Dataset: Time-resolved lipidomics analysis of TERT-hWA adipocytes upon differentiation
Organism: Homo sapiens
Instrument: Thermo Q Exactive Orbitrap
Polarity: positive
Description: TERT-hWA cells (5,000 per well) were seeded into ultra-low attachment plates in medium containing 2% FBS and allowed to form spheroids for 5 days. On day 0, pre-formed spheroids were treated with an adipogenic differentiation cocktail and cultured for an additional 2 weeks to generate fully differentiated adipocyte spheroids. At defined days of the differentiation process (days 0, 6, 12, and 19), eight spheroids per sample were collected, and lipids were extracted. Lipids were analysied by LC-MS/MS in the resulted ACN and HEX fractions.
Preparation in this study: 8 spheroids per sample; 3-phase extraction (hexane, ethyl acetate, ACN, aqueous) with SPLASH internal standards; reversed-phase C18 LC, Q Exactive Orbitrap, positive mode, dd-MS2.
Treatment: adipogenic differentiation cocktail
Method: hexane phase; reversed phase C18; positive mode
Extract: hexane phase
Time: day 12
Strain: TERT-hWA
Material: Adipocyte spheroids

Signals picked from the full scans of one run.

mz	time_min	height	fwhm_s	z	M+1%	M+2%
727.530	13.75	1.0e5	11	-	-	-
514.876	13.75	5.7e4	372	-	-	-
332.916	13.75	4.9e4	21	-	-	-
332.840	13.75	4.1e4	19	-	-	-
368.872	13.75	3.7e4	21	-	-	-
730.599	13.80	1.8e5	13	-	-	-
704.582	13.80	1.6e5	13	1	52	-
735.554	13.80	1.3e5	13	-	-	-
709.539	13.80	8.3e4	11	-	-	-
797.628	13.84	1.5e5	35	1	58	-
734.629	13.84	1.2e5	24	1	56	-
378.901	13.84	8.3e4	458	-	-	-
786.573	13.89	3.4e5	13	1	76	-
792.672	13.89	1.9e5	27	1	49	-
794.687	13.89	1.9e5	24	1	61	-
791.530	13.89	1.8e5	13	1	57	-
538.381	13.89	1.8e5	13	-	-	-
855.645	13.89	7.8e4	11	-	-	-
409.372	13.89	5.0e4	188	-	-	-
422.290	13.89	4.5e4	164	-	-	-
696.613	13.93	3.7e5	16	1	52	-
654.522	13.93	3.6e5	19	1	48	-
654.493	13.93	1.8e5	13	-	-	-
682.536	13.93	1.5e5	11	-	-	-
549.472	13.93	1.3e5	11	-	-	-
637.540	13.93	1.3e5	11	-	-	-
717.483	13.93	1.1e5	13	-	-	-
863.486	13.93	9.5e4	11	-	-	-
286.238	13.93	5.8e4	333	-	-	-
351.330	13.93	5.5e4	253	-	-	-
829.629	13.93	5.4e4	27	-	-	-
274.201	13.93	5.0e4	312	-	-	-
295.212	13.93	4.8e4	70	-	-	-
808.703	13.97	4.0e5	27	1	59	-
383.315	13.97	3.6e5	16	1	24	-
549.487	13.97	2.9e5	13	1	44	-
659.580	13.97	2.1e5	13	-	-	-
1049.800	13.97	2.0e5	19	1	72	-
659.568	13.97	1.5e5	11	-	-	-
793.615	13.97	1.3e5	16	-	-	-
795.497	13.97	1.2e5	13	-	-	-
659.476	13.97	1.2e5	11	-	-	-
724.609	13.97	9.6e4	11	-	-	-
826.711	13.97	9.5e4	13	-	-	-
831.669	13.97	7.6e4	19	-	-	-
262.165	13.97	7.0e4	500	-	-	-
256.851	13.97	5.2e4	56	-	-	-
356.389	13.97	4.7e4	207	-	-	-
332.331	13.97	4.5e4	22	-	-	-
460.306	13.97	4.2e4	42	-	-	-
832.703	14.02	2.1e5	43	1	60	-
837.659	14.02	2.0e5	51	1	55	-
548.829	14.02	9.7e4	732	-	-	-
251.164	14.02	5.8e4	234	-	-	-
478.178	14.02	4.8e4	56	-	-	-
745.595	14.06	3.6e5	22	1	55	-
650.486	14.06	2.4e5	11	1	27	-
798.573	14.06	2.1e5	13	1	44	-
806.687	14.06	1.9e5	51	1	54	-
803.529	14.06	9.9e4	24	-	-	-
355.283	14.06	8.2e4	13	-	-	-
858.719	14.06	5.7e4	32	-	-	-
811.642	14.11	1.9e5	59	1	52	-
761.569	14.11	9.4e4	30	-	-	-
626.845	14.11	8.4e4	439	-	-	-
719.855	14.11	5.5e4	78	-	-	-
805.653	14.11	5.0e4	11	-	-	-
366.264	14.11	4.4e4	19	-	-	-
694.598	14.15	3.0e5	22	1	48	-
699.553	14.15	1.6e5	22	1	48	-
732.613	14.20	2.3e5	27	1	64	-
737.570	14.20	1.5e5	22	1	44	-
785.627	14.20	7.6e4	62	-	-	-
722.631	14.20	7.1e4	11	-	-	-
300.217	14.20	5.0e4	134	-	-	-
276.119	14.20	5.0e4	16	-	-	-
332.206	14.20	4.4e4	27	-	-	-
456.230	14.20	4.2e4	43	-	-	-
701.410	14.25	1.7e5	25	1	54	-
780.670	14.25	1.2e5	43	1	42	-
878.741	14.25	5.9e4	124	-	-	-
261.131	14.25	5.2e4	83	-	-	-
450.358	14.25	5.1e4	73	-	-	-
497.425	14.25	4.7e4	67	-	-	-
801.523	14.29	3.3e5	13	1	59	-
746.543	14.29	2.6e5	11	1	51	-
751.498	14.29	1.7e5	14	1	43	-
408.918	14.29	5.1e4	166	-	-	-
271.033	14.29	5.0e4	43	-	-	-
352.248	14.29	4.8e4	46	-	-	-
351.100	14.33	1.6e5	180	-	-	-
317.115	14.33	1.5e5	180	-	-	-
311.256	14.33	5.6e4	43	-	-	-
553.460	14.38	2.5e5	59	-	-	-
529.463	14.38	7.9e4	13	-	-	-
807.561	14.43	3.9e5	13	1	49	-
873.544	14.43	2.8e5	13	1	69	-
896.620	14.43	1.8e5	13	1	63	-
823.533	14.43	1.4e5	11	-	-	-
851.562	14.43	9.4e4	11	-	-	-
720.614	14.43	8.7e4	19	-	-	-
563.822	14.43	4.6e4	30	-	-	-
689.512	14.47	1.5e5	24	1	43	-
830.637	14.47	1.1e5	16	-	-	-
358.854	14.47	5.5e4	46	-	-	-
269.175	14.47	4.1e4	16	-	-	-
673.539	14.51	4.2e5	27	1	47	13
670.591	14.51	8.2e4	21	-	-	-
562.521	14.51	4.8e4	40	-	-	-
761.551	14.56	1.9e5	13	1	56	-
792.593	14.56	1.1e5	11	-	-	-
547.473	14.60	1.4e5	13	-	-	-
819.708	14.60	1.2e5	13	1	76	-
415.273	14.65	6.3e4	48	-	-	-
858.719	14.65	5.6e4	59	-	-	-
293.173	14.65	4.2e4	35	-	-	-
332.916	14.65	4.1e4	19	-	-	-
799.644	14.69	8.2e4	19	1	61	-
863.676	14.69	7.8e4	75	1	64	-
795.691	14.69	4.8e4	11	-	-	-
429.319	14.69	4.7e4	19	-	-	-
822.720	14.69	4.6e4	16	-	-	-
301.162	14.69	4.4e4	35	-	-	-
642.568	14.74	7.1e4	51	-	-	-
299.147	14.74	5.1e4	38	-	-	-
252.217	14.74	4.7e4	253	-	-	-
366.264	14.74	4.6e4	30	-	-	-
359.254	14.74	4.3e4	30	-	-	-
497.425	14.74	4.3e4	24	-	-	-
906.826	14.74	3.9e4	30	-	-	-
737.649	14.78	3.4e5	43	-	-	-
831.647	14.78	1.3e5	27	1	49	-
855.648	14.83	1.6e5	38	1	66	-
645.543	14.83	1.2e5	13	-	-	-
640.588	14.83	9.6e4	27	-	-	-
787.642	14.83	8.5e4	19	-	-	-
694.719	14.87	1.1e5	19	1	51	-
782.687	14.87	9.0e4	22	-	-	-
881.661	14.87	8.6e4	64	1	62	-
758.630	14.87	6.8e4	14	-	-	-
889.690	14.87	6.5e4	54	-	-	-
269.136	14.87	5.2e4	54	-	-	-
313.162	14.87	4.8e4	30	-	-	-
829.631	14.92	5.7e4	30	-	-	-
719.855	14.92	4.4e4	21	-	-	-
814.662	14.96	1.8e5	64	-	-	-
619.528	14.96	1.5e5	16	-	-	-
356.389	14.96	4.6e4	38	-	-	-
614.572	15.01	1.1e5	13	-	-	-
884.684	15.01	5.9e4	13	-	-	-
736.544	15.01	5.7e4	89	-	-	-
253.216	15.01	5.2e4	30	-	-	-
271.227	15.01	4.9e4	59	-	-	-
766.692	15.05	4.2e5	21	1	56	-
738.659	15.05	2.8e5	27	1	53	-
752.676	15.05	2.4e5	13	1	57	-
409.331	15.05	2.3e5	24	1	26	-
549.488	15.05	1.6e5	13	-	-	-
1077.832	15.05	1.6e5	27	1	75	-
411.347	15.05	1.2e5	13	-	-	-
367.227	15.05	1.0e5	11	-	-	-
745.513	15.05	8.8e4	19	-	-	-
821.647	15.05	8.7e4	24	-	-	-
648.629	15.05	8.4e4	11	-	-	-
756.543	15.05	7.6e4	19	-	-	-
329.230	15.05	5.7e4	54	-	-	-
513.420	15.05	5.6e4	83	-	-	-
751.562	15.05	5.2e4	70	-	-	-
332.331	15.05	5.1e4	27	-	-	-
974.812	15.05	4.5e4	19	-	-	-
804.530	15.10	1.6e5	13	-	-	-
849.545	15.10	1.1e5	11	-	-	-
562.520	15.10	8.8e4	13	-	-	-
299.258	15.10	5.3e4	21	-	-	-
332.206	15.10	5.2e4	59	-	-	-
884.735	15.14	5.4e4	40	-	-	-
478.179	15.14	5.3e4	48	-	-	-
313.236	15.14	4.2e4	83	-	-	-
572.505	15.19	1.2e5	13	-	-	-
270.978	15.19	4.6e4	40	-	-	-
765.605	15.23	2.8e5	16	1	53	-
538.800	15.23	5.6e4	80	-	-	-
265.180	15.23	4.8e4	48	-	-	-
886.750	15.27	1.2e5	40	1	49	-
781.576	15.27	1.1e5	21	-	-	-
788.676	15.27	9.7e4	16	-	-	-
380.280	15.27	5.4e4	89	-	-	-
251.128	15.27	4.7e4	118	-	-	-
495.834	15.27	4.4e4	24	-	-	-
891.707	15.32	1.2e5	75	-	-	-
812.728	15.32	8.2e4	29	-	-	-
912.767	15.32	7.1e4	56	-	-	-
856.709	15.32	6.1e4	29	-	-	-
571.435	15.32	4.7e4	35	-	-	-
727.585	15.36	3.4e5	19	1	49	-
750.661	15.36	1.1e5	19	-	-	-
558.858	15.36	1.0e5	601	-	-	-
743.559	15.36	9.1e4	13	-	-	-
260.194	15.36	5.2e4	59	-	-	-
536.804	15.41	5.6e4	115	-	-	-
